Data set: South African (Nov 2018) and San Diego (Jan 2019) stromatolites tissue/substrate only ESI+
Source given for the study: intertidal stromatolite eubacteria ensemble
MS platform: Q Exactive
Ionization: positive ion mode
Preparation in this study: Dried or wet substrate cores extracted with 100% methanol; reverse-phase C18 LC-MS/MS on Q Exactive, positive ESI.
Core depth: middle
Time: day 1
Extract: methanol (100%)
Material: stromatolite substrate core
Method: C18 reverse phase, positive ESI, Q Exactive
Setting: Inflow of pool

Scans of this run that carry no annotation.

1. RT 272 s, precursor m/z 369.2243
281.172 333
305.171 115
337.198 999
369.227 638

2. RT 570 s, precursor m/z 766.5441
180.087 107
236.149 138
563.690 49
590.512 425
766.542 999

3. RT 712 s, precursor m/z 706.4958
81.929 23
82.882 23
106.118 24
222.184 27
282.988 25
327.079 129
383.140 240
408.843 29
439.203 470
495.266 999
551.328 552
551.501 29
607.391 513
663.454 373
